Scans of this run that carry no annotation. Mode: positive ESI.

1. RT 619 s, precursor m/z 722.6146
m=385.3183 h=107
m=411.3326 h=128
m=413.3475 h=1000
m=414.3513 h=347
m=722.6124 h=102

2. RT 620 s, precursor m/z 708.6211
m=367.3350 h=60
m=385.3405 h=1000
m=386.3444 h=272
m=399.3335 h=189
m=400.3416 h=43
m=413.3460 h=209
m=706.5145 h=43

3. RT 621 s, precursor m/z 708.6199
m=240.1584 h=82
m=266.1754 h=81
m=296.2922 h=108
m=363.3311 h=88
m=385.3419 h=1000
m=386.3488 h=357
m=399.3344 h=216
m=400.3660 h=81
m=413.3486 h=240
m=453.3436 h=101
m=705.5516 h=81
m=705.6390 h=89
m=706.5414 h=100
m=706.5629 h=106

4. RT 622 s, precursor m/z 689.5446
m=179.1084 h=56
m=348.2538 h=73
m=362.2684 h=87
m=518.3666 h=79
m=575.4625 h=301
m=576.4666 h=70
m=671.5344 h=70
m=672.5461 h=70
m=673.5200 h=60
m=674.5374 h=54
m=686.5584 h=90
m=687.5238 h=68
m=687.5765 h=68
m=689.5471 h=1000

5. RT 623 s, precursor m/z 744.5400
m=308.1484 h=94
m=411.3333 h=407
m=412.3330 h=60
m=413.3495 h=1000
m=414.3551 h=71
m=425.3495 h=265
m=439.3651 h=468
m=684.5075 h=61
m=685.5167 h=54
m=742.5192 h=121
m=744.5361 h=526

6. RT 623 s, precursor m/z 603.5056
m=322.2378 h=105
m=350.2658 h=1000
m=351.2691 h=179
m=388.2818 h=94
m=389.2804 h=54
m=600.5483 h=41
m=603.5095 h=660

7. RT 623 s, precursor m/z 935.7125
m=336.2863 h=353
m=354.3022 h=474
m=513.3691 h=772
m=514.3746 h=572
m=531.3800 h=455
m=567.4034 h=461
m=577.3838 h=615
m=578.3869 h=1000
m=589.3761 h=312
m=590.3840 h=674
m=931.6771 h=509
m=932.5709 h=279
m=932.6760 h=507
m=933.5693 h=270

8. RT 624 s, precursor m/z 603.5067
m=322.2324 h=63
m=350.2663 h=1000
m=351.2685 h=162
m=388.2885 h=43
m=503.4030 h=46
m=601.5071 h=50
m=603.5063 h=714

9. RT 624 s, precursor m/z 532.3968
m=187.1484 h=24
m=223.2213 h=22
m=254.2541 h=25
m=276.0655 h=21
m=276.1537 h=123
m=277.1699 h=45
m=319.3099 h=20
m=366.1328 h=21
m=430.2229 h=24
m=501.5053 h=22
m=529.4014 h=20
m=529.4587 h=29
m=530.4738 h=36
m=532.3975 h=1000

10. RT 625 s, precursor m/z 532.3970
m=205.1486 h=17
m=221.2012 h=19
m=276.1559 h=322
m=277.1683 h=31
m=366.1294 h=17
m=430.2186 h=19
m=432.2293 h=17
m=529.4611 h=22
m=529.5333 h=17
m=530.3940 h=24
m=530.4194 h=25
m=530.4737 h=61
m=530.5579 h=23
m=532.3956 h=1000

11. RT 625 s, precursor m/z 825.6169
m=238.1818 h=657
m=239.1857 h=219
m=266.1750 h=866
m=267.1758 h=160
m=268.1905 h=410
m=284.1849 h=1000
m=285.1920 h=337
m=286.2004 h=469
m=302.1953 h=238
m=304.2139 h=251
m=334.1641 h=260
m=352.1765 h=292
m=569.3755 h=397
m=823.6312 h=163

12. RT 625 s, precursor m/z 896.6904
m=178.0896 h=376
m=196.0966 h=1000
m=214.1066 h=391
m=282.2793 h=287
m=310.2760 h=458
m=328.2826 h=315
m=342.2992 h=265
m=487.3538 h=653
m=501.3677 h=479
m=505.3621 h=437
m=515.3821 h=652
m=516.3921 h=250
m=521.3898 h=262
m=533.3930 h=379

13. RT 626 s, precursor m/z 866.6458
m=240.1568 h=337
m=254.1746 h=107
m=258.1695 h=216
m=268.1895 h=319
m=276.1818 h=100
m=296.2961 h=143
m=324.2890 h=98
m=511.3394 h=193
m=525.3536 h=1000
m=526.3569 h=249
m=527.3547 h=77
m=539.3695 h=164
m=540.3674 h=78
m=543.3684 h=150

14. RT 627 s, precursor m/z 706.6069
m=282.2772 h=412
m=308.2962 h=420
m=309.2967 h=159
m=310.2654 h=140
m=336.2957 h=212
m=353.3160 h=923
m=354.3200 h=260
m=371.3237 h=314
m=379.3335 h=1000
m=381.3449 h=134
m=397.3413 h=519
m=703.5445 h=116
m=703.5707 h=154
m=704.5693 h=148

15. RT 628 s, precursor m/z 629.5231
m=350.2662 h=360
m=351.2728 h=87
m=357.3071 h=50
m=371.2902 h=140
m=371.3286 h=87
m=376.2825 h=906
m=377.2851 h=229
m=378.2868 h=42
m=385.3051 h=64
m=627.5220 h=50
m=629.5231 h=1000

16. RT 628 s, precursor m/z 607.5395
m=254.2489 h=1000
m=255.2527 h=187
m=272.2584 h=57
m=280.2634 h=549
m=281.2663 h=152
m=298.2761 h=47
m=308.2915 h=47

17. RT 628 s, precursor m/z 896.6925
m=178.0860 h=522
m=196.0974 h=633
m=282.2805 h=464
m=310.2749 h=345
m=310.3127 h=371
m=328.2840 h=335
m=338.3092 h=382
m=342.2993 h=330
m=356.3169 h=375
m=487.3503 h=743
m=501.3661 h=491
m=515.3840 h=1000
m=516.3838 h=497
m=533.3956 h=410

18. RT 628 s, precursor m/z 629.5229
m=325.2848 h=32
m=335.2687 h=40
m=339.2970 h=37
m=350.2653 h=349
m=351.2669 h=84
m=371.2907 h=109
m=371.3347 h=32
m=376.2812 h=793
m=377.2873 h=208
m=385.3051 h=73
m=389.3110 h=39
m=403.3139 h=37
m=627.5400 h=44
m=629.5214 h=1000

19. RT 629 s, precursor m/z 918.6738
m=196.0990 h=183
m=561.3432 h=263
m=562.3490 h=203
m=563.3651 h=932
m=564.3677 h=192
m=577.3784 h=623
m=591.4017 h=919
m=592.4023 h=307
m=639.2847 h=521
m=640.2839 h=329
m=914.6427 h=507
m=915.6437 h=692
m=916.6393 h=220
m=918.6730 h=1000

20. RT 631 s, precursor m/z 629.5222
m=280.2623 h=211
m=294.2854 h=77
m=348.2502 h=480
m=349.2513 h=149
m=349.2848 h=66
m=350.2669 h=282
m=353.2824 h=75
m=354.2708 h=84
m=371.2923 h=168
m=376.2834 h=445
m=377.2845 h=114
m=403.3108 h=68
m=627.5300 h=168
m=629.5240 h=1000

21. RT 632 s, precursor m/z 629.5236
m=280.2636 h=234
m=335.2738 h=127
m=336.2518 h=112
m=348.2506 h=275
m=349.2418 h=76
m=350.2650 h=237
m=351.2625 h=88
m=354.2608 h=109
m=371.2876 h=145
m=372.2838 h=76
m=376.2814 h=242
m=385.3069 h=153
m=627.5265 h=78
m=629.5212 h=1000

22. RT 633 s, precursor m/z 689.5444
m=350.2674 h=240
m=351.2681 h=46
m=353.3424 h=22
m=575.4616 h=77
m=576.4611 h=25
m=577.4650 h=19
m=671.5287 h=32
m=672.5174 h=47
m=673.5441 h=20
m=686.5374 h=23
m=686.6418 h=24
m=687.5333 h=28
m=687.5575 h=28
m=689.5442 h=1000

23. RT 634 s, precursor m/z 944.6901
m=236.0864 h=56
m=260.2562 h=45
m=376.2856 h=65
m=478.3106 h=46
m=573.3810 h=56
m=577.3806 h=132
m=589.3797 h=1000
m=590.3862 h=400
m=591.3979 h=285
m=592.4011 h=251
m=603.3947 h=58
m=609.2468 h=49
m=669.2541 h=68
m=944.6899 h=956

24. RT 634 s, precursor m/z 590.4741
m=204.0817 h=39
m=263.1082 h=37
m=300.2624 h=45
m=348.2552 h=147
m=350.2694 h=74
m=491.4127 h=177
m=492.4112 h=44
m=498.5054 h=42
m=506.4592 h=37
m=559.4620 h=54
m=571.4697 h=37
m=587.5352 h=59
m=588.5419 h=125
m=590.4745 h=1000

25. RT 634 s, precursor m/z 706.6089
m=282.2782 h=160
m=308.2989 h=331
m=310.2754 h=136
m=336.2858 h=114
m=337.3037 h=78
m=353.3164 h=1000
m=354.3197 h=286
m=371.3269 h=476
m=372.3264 h=78
m=379.3311 h=844
m=380.3342 h=228
m=397.3439 h=311
m=398.3471 h=138
m=704.5363 h=79

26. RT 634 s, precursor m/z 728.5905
m=210.0750 h=18
m=228.0869 h=15
m=375.2984 h=72
m=376.2812 h=36
m=401.3159 h=63
m=402.3174 h=18
m=414.3543 h=30
m=424.2710 h=13
m=442.2959 h=13
m=554.4055 h=18
m=667.5286 h=27
m=725.5876 h=17
m=725.6479 h=13
m=728.5923 h=1000

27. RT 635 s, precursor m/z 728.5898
m=362.2706 h=16
m=375.2983 h=50
m=376.3054 h=19
m=379.3299 h=19
m=397.3493 h=18
m=401.3110 h=60
m=415.3562 h=17
m=554.4021 h=33
m=666.5331 h=18
m=667.5443 h=27
m=725.5682 h=23
m=725.6876 h=16
m=726.6019 h=24
m=728.5904 h=1000

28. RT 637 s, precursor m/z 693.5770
m=282.2784 h=318
m=308.2948 h=314
m=309.2968 h=91
m=311.2827 h=108
m=336.2877 h=124
m=375.3014 h=112
m=394.3111 h=79
m=411.3195 h=274
m=412.3148 h=111
m=576.4639 h=152
m=689.5526 h=88
m=690.5443 h=1000
m=691.5452 h=246
m=693.5787 h=243

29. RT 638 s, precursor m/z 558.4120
m=217.1939 h=19
m=243.2049 h=19
m=282.2726 h=17
m=302.1700 h=263
m=303.1768 h=90
m=306.1274 h=29
m=311.2881 h=20
m=355.0677 h=18
m=393.3814 h=16
m=432.2600 h=23
m=510.4687 h=20
m=556.4357 h=19
m=556.5739 h=62
m=558.4117 h=1000

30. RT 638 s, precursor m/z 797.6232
m=196.0983 h=720
m=197.1019 h=181
m=214.1069 h=369
m=232.1179 h=159
m=233.0803 h=204
m=251.1077 h=79
m=258.1734 h=94
m=400.3155 h=79
m=452.3335 h=173
m=470.3549 h=319
m=471.3418 h=86
m=705.5216 h=1000
m=706.5203 h=377
m=795.5460 h=139

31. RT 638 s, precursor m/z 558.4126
m=241.2104 h=20
m=273.1467 h=19
m=302.1703 h=271
m=303.1847 h=35
m=392.4041 h=19
m=459.2463 h=19
m=463.2057 h=24
m=467.3806 h=26
m=476.3558 h=19
m=516.3213 h=26
m=555.5283 h=29
m=556.5022 h=32
m=556.5880 h=67
m=558.4103 h=1000

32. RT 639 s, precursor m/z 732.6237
m=308.2931 h=352
m=336.2899 h=228
m=354.3042 h=126
m=379.3310 h=1000
m=380.3331 h=283
m=397.3418 h=430
m=398.3483 h=61
m=413.3468 h=589
m=414.3528 h=58
m=425.3454 h=238
m=427.3600 h=65
m=698.5151 h=53
m=729.5989 h=189
m=732.6265 h=71

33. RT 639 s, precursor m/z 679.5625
m=347.2710 h=147
m=348.3270 h=254
m=365.2803 h=262
m=366.2646 h=164
m=383.2904 h=500
m=384.2950 h=140
m=399.3222 h=304
m=401.3012 h=359
m=411.3635 h=150
m=417.3301 h=481
m=535.4719 h=1000
m=536.4760 h=830
m=677.5548 h=162
m=679.5640 h=344

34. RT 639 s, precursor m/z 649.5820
m=296.2910 h=239
m=322.3073 h=213
m=348.3276 h=307
m=349.2861 h=611
m=353.2778 h=210
m=367.2943 h=324
m=368.2831 h=206
m=385.3032 h=227
m=385.3436 h=1000
m=386.3461 h=367
m=395.3297 h=234
m=411.3601 h=499
m=646.5601 h=325
m=646.6071 h=211

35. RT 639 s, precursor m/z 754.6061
m=175.0692 h=34
m=184.0745 h=47
m=206.0985 h=43
m=217.1779 h=34
m=226.1554 h=34
m=401.3098 h=133
m=402.3120 h=55
m=413.3477 h=77
m=414.3574 h=41
m=415.3551 h=103
m=441.3568 h=33
m=750.6185 h=53
m=752.5921 h=56
m=754.6091 h=1000

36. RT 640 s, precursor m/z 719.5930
m=308.2946 h=575
m=309.2966 h=165
m=336.2908 h=225
m=350.2646 h=132
m=354.2978 h=137
m=376.2774 h=142
m=377.2839 h=79
m=411.3326 h=95
m=413.3460 h=472
m=414.3464 h=79
m=685.5048 h=182
m=715.5573 h=352
m=716.5665 h=1000
m=717.5663 h=508

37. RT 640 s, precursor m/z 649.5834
m=322.3076 h=529
m=349.2877 h=312
m=350.2669 h=230
m=353.2806 h=137
m=357.2686 h=182
m=367.2944 h=364
m=371.2950 h=390
m=385.3123 h=216
m=385.3465 h=1000
m=386.3439 h=205
m=397.3394 h=231
m=411.3571 h=872
m=412.3615 h=197
m=646.5451 h=255

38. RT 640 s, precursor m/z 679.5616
m=347.2689 h=290
m=348.2514 h=212
m=381.3094 h=254
m=383.2865 h=737
m=397.3091 h=200
m=399.3307 h=347
m=401.3031 h=408
m=417.3338 h=268
m=429.3386 h=213
m=535.4670 h=1000
m=536.4775 h=470
m=663.5659 h=189
m=677.5376 h=182
m=679.5558 h=575

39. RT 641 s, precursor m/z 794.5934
m=185.1364 h=250
m=187.1499 h=289
m=191.1742 h=344
m=196.0955 h=474
m=201.1673 h=265
m=205.0882 h=462
m=233.0819 h=1000
m=250.1160 h=401
m=251.0925 h=469
m=252.0951 h=439
m=705.5342 h=728
m=791.5401 h=264
m=792.5536 h=478
m=792.6376 h=252

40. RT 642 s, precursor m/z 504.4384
m=191.1751 h=34
m=227.2230 h=31
m=246.2261 h=25
m=248.1946 h=81
m=270.1469 h=29
m=460.2687 h=22
m=471.2661 h=29
m=472.4749 h=27
m=473.4746 h=24
m=488.4698 h=45
m=488.5285 h=41
m=502.4407 h=29
m=502.4617 h=31
m=504.4389 h=1000

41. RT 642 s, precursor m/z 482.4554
m=177.0902 h=48
m=184.2039 h=43
m=191.1786 h=171
m=210.1986 h=80
m=226.2231 h=213
m=227.2196 h=108
m=243.2190 h=78
m=272.1992 h=49
m=449.4502 h=55
m=479.2781 h=48
m=480.2616 h=48
m=480.3865 h=1000
m=480.4647 h=42
m=482.4562 h=46

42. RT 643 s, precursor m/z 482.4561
m=191.1792 h=100
m=209.1873 h=87
m=226.2164 h=338
m=227.2154 h=103
m=280.2048 h=57
m=480.3861 h=1000
m=480.4585 h=116

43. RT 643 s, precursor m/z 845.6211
m=307.2632 h=51
m=376.2812 h=812
m=377.2851 h=145
m=378.2797 h=47
m=492.3293 h=1000
m=493.3327 h=216
m=494.3315 h=90
m=501.2938 h=200
m=502.2965 h=61
m=505.3349 h=57
m=515.3115 h=77
m=842.5799 h=436
m=843.5953 h=354
m=845.6215 h=313

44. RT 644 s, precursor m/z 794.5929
m=175.0757 h=86
m=177.0907 h=165
m=189.1665 h=110
m=201.1705 h=111
m=205.0860 h=284
m=207.1012 h=124
m=215.1789 h=147
m=217.0856 h=128
m=233.0804 h=771
m=251.0909 h=697
m=271.2405 h=105
m=477.4492 h=97
m=705.5247 h=1000
m=766.5411 h=102

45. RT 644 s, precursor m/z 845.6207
m=259.1159 h=61
m=376.2819 h=977
m=377.2811 h=327
m=378.2908 h=81
m=492.3266 h=1000
m=493.3295 h=375
m=501.2887 h=330
m=502.2972 h=130
m=515.3071 h=123
m=565.4338 h=67
m=842.5828 h=409
m=843.5903 h=525
m=844.0689 h=65
m=845.6226 h=465

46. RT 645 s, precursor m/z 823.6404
m=196.0962 h=1000
m=214.1092 h=296
m=215.1107 h=106
m=243.1281 h=112
m=301.1370 h=102
m=452.3318 h=216
m=470.3434 h=376
m=713.5069 h=108
m=730.5043 h=130
m=731.4857 h=144
m=745.5102 h=156
m=746.5052 h=204
m=747.5487 h=103
m=760.5191 h=180

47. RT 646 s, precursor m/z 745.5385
m=175.1211 h=57
m=188.0882 h=59
m=231.2149 h=74
m=245.1112 h=59
m=271.1312 h=62
m=272.1444 h=65
m=289.1518 h=56
m=337.1779 h=63
m=411.3308 h=216
m=413.3472 h=1000
m=425.3493 h=394
m=439.3655 h=293
m=633.5022 h=87
m=743.5690 h=78

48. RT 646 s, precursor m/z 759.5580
m=184.0734 h=256
m=223.0618 h=364
m=225.0443 h=386
m=297.0766 h=217
m=299.0624 h=290
m=355.0703 h=372
m=413.3504 h=635
m=425.3489 h=1000
m=426.3505 h=254
m=439.3570 h=284
m=439.4148 h=230
m=501.3291 h=247
m=707.5271 h=294
m=757.5688 h=990

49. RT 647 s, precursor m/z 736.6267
m=179.1181 h=300
m=243.1347 h=282
m=279.1321 h=67
m=391.2590 h=93
m=392.2626 h=68
m=396.4193 h=124
m=413.3491 h=1000
m=414.3505 h=305
m=425.3379 h=93
m=479.3459 h=72
m=733.5015 h=225
m=733.5551 h=192
m=734.5023 h=136
m=734.5779 h=142

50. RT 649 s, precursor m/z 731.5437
m=197.1314 h=58
m=284.2597 h=53
m=336.2867 h=40
m=364.3023 h=52
m=376.2800 h=69
m=391.2502 h=48
m=397.3250 h=56
m=425.3407 h=41
m=561.3032 h=59
m=563.3028 h=53
m=696.4970 h=45
m=728.5724 h=46
m=729.5734 h=402
m=731.5457 h=1000

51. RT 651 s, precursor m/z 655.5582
m=321.2539 h=409
m=325.2794 h=417
m=326.2797 h=276
m=339.2605 h=288
m=357.2820 h=276
m=363.3007 h=317
m=367.2907 h=393
m=371.2930 h=450
m=375.2878 h=428
m=384.3095 h=266
m=385.3038 h=491
m=403.3147 h=367
m=634.5383 h=330
m=653.5519 h=1000

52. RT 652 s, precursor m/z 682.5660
m=283.2626 h=1000
m=284.2674 h=208
m=383.3002 h=106
m=384.2927 h=45
m=399.3205 h=102
m=402.3031 h=44
m=417.3304 h=86
m=679.5637 h=43
m=680.5555 h=65

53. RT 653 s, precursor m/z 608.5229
m=181.1236 h=249
m=217.1951 h=335
m=306.2768 h=961
m=319.2778 h=254
m=324.2892 h=528
m=337.2881 h=711
m=338.2683 h=350
m=351.2994 h=520
m=352.2873 h=956
m=355.2956 h=545
m=369.3107 h=627
m=387.3207 h=318
m=605.4964 h=1000
m=606.5019 h=356

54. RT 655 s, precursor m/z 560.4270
m=210.1800 h=23
m=277.1532 h=17
m=281.2655 h=14
m=304.1873 h=212
m=305.1958 h=52
m=341.2983 h=20
m=377.1845 h=16
m=517.4591 h=15
m=537.4833 h=19
m=545.5369 h=17
m=557.4954 h=32
m=558.4906 h=31
m=558.6022 h=15
m=560.4277 h=1000

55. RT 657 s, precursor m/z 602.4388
m=177.1585 h=703
m=202.0338 h=524
m=259.2476 h=568
m=264.1622 h=573
m=321.1493 h=519
m=433.4839 h=681
m=505.4185 h=611
m=519.4361 h=751
m=531.5217 h=519
m=564.4662 h=605
m=599.5397 h=1000
m=599.9636 h=568
m=600.5434 h=886
m=602.4474 h=703

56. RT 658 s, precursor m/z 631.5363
m=350.2656 h=1000
m=351.2701 h=246
m=629.5660 h=77
m=631.5349 h=710

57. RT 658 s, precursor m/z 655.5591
m=235.2058 h=443
m=339.2665 h=500
m=350.2620 h=463
m=351.2961 h=431
m=353.2735 h=708
m=357.2766 h=960
m=367.2933 h=863
m=368.2792 h=514
m=369.3138 h=637
m=371.2927 h=792
m=385.3112 h=1000
m=403.3184 h=480
m=653.5591 h=711
m=655.5674 h=866

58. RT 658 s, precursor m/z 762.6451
m=227.1981 h=80
m=283.2631 h=122
m=323.3130 h=87
m=413.3448 h=506
m=415.3135 h=94
m=425.3466 h=813
m=426.3450 h=217
m=427.3621 h=244
m=439.3644 h=1000
m=440.3682 h=206
m=441.3637 h=202
m=453.3809 h=120
m=493.3556 h=98
m=762.6407 h=276

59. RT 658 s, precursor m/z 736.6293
m=245.1542 h=47
m=391.2625 h=63
m=413.3491 h=1000
m=414.3515 h=207
m=415.3496 h=53
m=425.3529 h=67
m=427.3634 h=75
m=455.2787 h=43
m=671.5286 h=51
m=733.4986 h=729
m=734.5064 h=451
m=734.5779 h=102
m=736.6252 h=144

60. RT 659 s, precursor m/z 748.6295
m=411.3358 h=137
m=413.3482 h=1000
m=414.3519 h=209
m=425.3495 h=307
m=426.3542 h=110
m=439.3635 h=429
m=440.3629 h=89
m=709.3795 h=173
m=710.3788 h=62
m=711.3842 h=61
m=711.5229 h=251
m=712.5256 h=147
m=746.5551 h=73
m=748.6323 h=198

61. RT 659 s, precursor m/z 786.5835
m=189.0896 h=35
m=196.0631 h=30
m=283.2611 h=33
m=297.0933 h=36
m=297.2825 h=40
m=298.2897 h=31
m=439.3642 h=109
m=670.4274 h=31
m=674.4542 h=51
m=675.4711 h=39
m=782.5323 h=75
m=783.5495 h=51
m=784.5772 h=96
m=786.5835 h=1000

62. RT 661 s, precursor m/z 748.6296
m=411.3344 h=111
m=413.3481 h=1000
m=414.3516 h=212
m=425.3472 h=385
m=426.3472 h=81
m=439.3640 h=217
m=440.3698 h=93
m=562.4064 h=49
m=709.3843 h=65
m=711.3881 h=46
m=711.5269 h=277
m=712.5263 h=69
m=746.5563 h=102
m=748.6327 h=218

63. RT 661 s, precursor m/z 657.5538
m=350.2670 h=757
m=351.2705 h=132
m=376.2796 h=360
m=377.2840 h=65
m=385.3314 h=41
m=399.3160 h=44
m=417.3312 h=39
m=655.5629 h=124
m=657.5533 h=1000

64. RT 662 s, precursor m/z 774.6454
m=175.1192 h=43
m=425.3481 h=55
m=439.3636 h=1000
m=440.3678 h=262
m=441.3723 h=70
m=774.6446 h=125

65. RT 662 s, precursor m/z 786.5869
m=246.1490 h=24
m=283.2648 h=86
m=297.2869 h=41
m=375.2909 h=32
m=421.2650 h=25
m=439.3661 h=71
m=453.3775 h=53
m=519.3810 h=27
m=674.4554 h=47
m=675.4577 h=24
m=782.5457 h=29
m=783.5671 h=114
m=784.5664 h=253
m=786.5834 h=1000

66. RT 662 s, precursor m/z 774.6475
m=425.3479 h=80
m=439.3647 h=1000
m=440.3677 h=249
m=774.6396 h=104

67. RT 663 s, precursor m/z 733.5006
m=279.1412 h=39
m=379.3253 h=72
m=391.2563 h=177
m=392.2647 h=47
m=399.3486 h=37
m=409.2683 h=78
m=413.3492 h=339
m=414.3546 h=91
m=493.4079 h=36
m=521.3995 h=37
m=651.5164 h=43
m=730.5958 h=62
m=731.6049 h=54
m=733.5014 h=1000

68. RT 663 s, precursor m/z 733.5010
m=279.1372 h=27
m=308.2959 h=53
m=391.2516 h=66
m=392.2603 h=49
m=409.2660 h=30
m=413.3471 h=284
m=414.3515 h=59
m=427.3626 h=25
m=651.5416 h=32
m=730.5396 h=35
m=730.5834 h=33
m=731.5754 h=50
m=731.6207 h=30
m=733.5007 h=1000

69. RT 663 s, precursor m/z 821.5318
m=211.1445 h=129
m=223.0635 h=108
m=257.1481 h=101
m=293.1184 h=89
m=305.2447 h=122
m=307.2652 h=110
m=369.3055 h=121
m=408.3238 h=105
m=491.3371 h=187
m=731.4914 h=106
m=745.5117 h=295
m=746.5138 h=162
m=818.5737 h=94
m=821.5300 h=1000

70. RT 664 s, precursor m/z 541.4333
m=191.0644 h=100
m=259.1256 h=124
m=261.1279 h=343
m=261.1747 h=173
m=280.2337 h=229
m=374.3302 h=101
m=401.2794 h=1000
m=402.2773 h=235
m=403.2797 h=97
m=415.3107 h=100
m=451.4228 h=97
m=538.4559 h=94
m=538.5314 h=114
m=541.4400 h=995

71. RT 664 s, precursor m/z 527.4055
m=301.2109 h=1000
m=302.2152 h=209
m=303.2218 h=52
m=390.3102 h=41
m=425.2094 h=54
m=494.4364 h=41
m=524.4796 h=43
m=524.5072 h=64

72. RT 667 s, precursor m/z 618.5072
m=233.1208 h=12
m=259.1597 h=13
m=349.2399 h=15
m=362.2654 h=114
m=363.2775 h=23
m=364.2695 h=19
m=417.1942 h=12
m=519.4346 h=215
m=520.4236 h=16
m=595.3200 h=14
m=615.5435 h=12
m=616.4976 h=17
m=616.5541 h=18
m=618.5061 h=1000

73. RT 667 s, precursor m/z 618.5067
m=225.0430 h=15
m=237.2166 h=16
m=282.2731 h=20
m=348.2451 h=47
m=362.2664 h=114
m=378.3022 h=19
m=519.4363 h=211
m=519.5363 h=15
m=520.4421 h=91
m=521.4482 h=31
m=616.4749 h=17
m=616.5285 h=24
m=616.5836 h=18
m=618.5059 h=1000

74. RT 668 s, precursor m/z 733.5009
m=207.1150 h=23
m=318.1906 h=22
m=319.1605 h=22
m=409.2662 h=24
m=413.3461 h=371
m=414.3445 h=53
m=425.3506 h=26
m=619.3954 h=23
m=730.5159 h=28
m=730.6045 h=174
m=730.6992 h=23
m=731.5394 h=26
m=731.6132 h=211
m=733.5004 h=1000

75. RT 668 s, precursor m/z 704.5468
m=286.1430 h=722
m=287.1570 h=507
m=304.1544 h=528
m=322.1635 h=744
m=350.1623 h=397
m=434.2919 h=872
m=462.2774 h=405
m=558.2883 h=381
m=592.4206 h=358
m=684.4277 h=578
m=685.4312 h=462
m=701.5364 h=1000
m=702.5369 h=528
m=704.5505 h=442

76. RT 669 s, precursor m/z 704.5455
m=286.1448 h=722
m=304.1543 h=689
m=322.1667 h=682
m=350.1600 h=597
m=434.2852 h=470
m=462.2815 h=363
m=557.2766 h=320
m=580.3646 h=341
m=606.3928 h=259
m=684.4259 h=868
m=685.4216 h=366
m=701.5336 h=1000
m=702.5303 h=742
m=704.5554 h=491

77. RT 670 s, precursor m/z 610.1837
m=221.0846 h=127
m=239.0958 h=377
m=267.0009 h=184
m=281.0523 h=181
m=285.0108 h=519
m=286.0103 h=115
m=299.0609 h=460
m=300.0621 h=104
m=355.0698 h=1000
m=356.0713 h=323
m=357.0670 h=194
m=400.9840 h=189
m=415.0371 h=111
m=418.9963 h=182

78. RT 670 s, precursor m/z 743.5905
m=257.2263 h=33
m=283.2637 h=246
m=284.2658 h=95
m=285.2658 h=35
m=376.2818 h=182
m=378.2964 h=113
m=411.3395 h=47
m=683.4191 h=36
m=685.5317 h=46
m=711.5294 h=115
m=740.5124 h=48
m=741.5089 h=84
m=741.6035 h=84
m=743.5880 h=1000

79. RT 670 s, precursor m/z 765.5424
m=176.1325 h=39
m=413.3560 h=86
m=414.3501 h=61
m=425.3503 h=184
m=427.3618 h=53
m=439.3641 h=207
m=440.3803 h=85
m=705.3990 h=37
m=706.3987 h=50
m=750.5834 h=36
m=762.6533 h=36
m=763.5416 h=51
m=763.6447 h=77
m=765.5397 h=1000

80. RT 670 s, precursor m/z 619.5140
m=251.2406 h=361
m=263.2025 h=384
m=299.0591 h=379
m=299.3300 h=361
m=362.2622 h=557
m=519.4415 h=1000
m=520.4391 h=356
m=528.5206 h=443
m=550.4640 h=379
m=564.4228 h=411
m=616.4122 h=361
m=616.5689 h=429
m=617.4828 h=694
m=619.5098 h=863

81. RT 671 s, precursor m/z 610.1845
m=221.0846 h=166
m=239.0961 h=386
m=266.9992 h=195
m=281.0524 h=133
m=285.0102 h=533
m=286.0091 h=135
m=299.0623 h=486
m=300.0622 h=147
m=303.0197 h=104
m=355.0700 h=1000
m=356.0714 h=374
m=357.0684 h=187
m=400.9846 h=172
m=418.9941 h=177

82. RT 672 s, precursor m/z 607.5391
m=237.2200 h=278
m=239.0930 h=155
m=266.9959 h=158
m=281.0497 h=237
m=285.0097 h=241
m=299.0623 h=169
m=333.2881 h=591
m=334.2899 h=168
m=351.3001 h=1000
m=352.2986 h=196
m=355.0681 h=484
m=356.0703 h=190
m=369.3087 h=399
m=418.9971 h=200

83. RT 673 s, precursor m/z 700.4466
m=283.2643 h=326
m=284.2644 h=213
m=353.0963 h=163
m=434.2866 h=136
m=453.2158 h=313
m=479.2323 h=209
m=557.2822 h=384
m=558.2831 h=150
m=579.3569 h=456
m=580.3635 h=227
m=605.3709 h=562
m=606.3803 h=237
m=683.4224 h=1000
m=684.4229 h=416

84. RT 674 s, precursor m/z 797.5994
m=229.0898 h=49
m=237.1532 h=47
m=257.2212 h=64
m=283.2612 h=58
m=372.2407 h=49
m=389.2533 h=54
m=402.3091 h=62
m=501.3262 h=148
m=705.5219 h=123
m=706.5305 h=46
m=757.6033 h=52
m=767.6771 h=46
m=795.6064 h=53
m=797.6044 h=1000

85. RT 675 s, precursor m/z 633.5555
m=237.2220 h=157
m=265.2480 h=69
m=305.2947 h=129
m=333.2917 h=497
m=334.2909 h=108
m=351.3025 h=987
m=352.3003 h=228
m=369.3102 h=431
m=373.2802 h=128
m=374.2845 h=205
m=563.4650 h=250
m=564.4686 h=87
m=630.5263 h=1000
m=631.5250 h=573

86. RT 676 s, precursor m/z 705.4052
m=239.1027 h=62
m=269.2462 h=43
m=305.1646 h=45
m=322.1623 h=53
m=359.0254 h=47
m=377.3230 h=52
m=434.2901 h=81
m=558.2892 h=44
m=589.4803 h=71
m=701.5382 h=99
m=702.5359 h=229
m=702.7484 h=49
m=703.5583 h=267
m=705.4039 h=1000

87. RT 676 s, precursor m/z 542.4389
m=238.2845 h=151
m=261.1179 h=250
m=279.1284 h=98
m=283.2807 h=127
m=388.3535 h=170
m=401.2780 h=1000
m=402.2903 h=133
m=404.2525 h=151
m=470.4881 h=113
m=526.4673 h=203
m=538.0093 h=130
m=540.4351 h=157
m=540.5520 h=106
m=542.4430 h=338

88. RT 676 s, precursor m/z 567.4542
m=175.0168 h=1000
m=175.0442 h=107
m=199.0766 h=84
m=231.0776 h=779
m=232.0820 h=101
m=282.2899 h=118
m=311.3107 h=100
m=337.2911 h=95
m=540.4424 h=88
m=564.5008 h=131
m=564.5476 h=377
m=565.3644 h=84
m=565.4812 h=139
m=565.5264 h=92

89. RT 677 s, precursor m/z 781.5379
m=304.1340 h=42
m=305.0104 h=41
m=480.3355 h=60
m=496.3720 h=43
m=634.4981 h=55
m=656.3796 h=46
m=691.4963 h=78
m=692.5001 h=159
m=750.5197 h=80
m=778.4718 h=77
m=778.5883 h=69
m=778.6382 h=69
m=779.5125 h=117
m=781.5372 h=1000

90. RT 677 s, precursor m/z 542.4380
m=226.2528 h=153
m=261.1158 h=288
m=285.2162 h=152
m=294.2223 h=114
m=353.2647 h=180
m=401.2779 h=1000
m=401.3944 h=120
m=402.2822 h=262
m=415.2953 h=215
m=486.4662 h=150
m=505.4556 h=155
m=539.5269 h=232
m=540.5491 h=354
m=542.4443 h=494

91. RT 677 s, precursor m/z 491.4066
m=167.9894 h=42
m=181.0855 h=147
m=195.0987 h=77
m=205.0706 h=67
m=229.2290 h=52
m=368.2931 h=45
m=409.4216 h=49
m=431.4280 h=55
m=478.5005 h=64
m=485.8593 h=43
m=488.4165 h=149
m=489.2939 h=69
m=489.4039 h=116
m=491.4019 h=1000

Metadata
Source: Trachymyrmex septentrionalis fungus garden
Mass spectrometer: maXis
Study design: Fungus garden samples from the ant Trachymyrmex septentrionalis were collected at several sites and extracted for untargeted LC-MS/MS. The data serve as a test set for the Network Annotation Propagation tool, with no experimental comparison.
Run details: material: fungus garden; method: C18 reversed phase, ESI, maXis Q-TOF; extract: dichloromethane/methanol
Title: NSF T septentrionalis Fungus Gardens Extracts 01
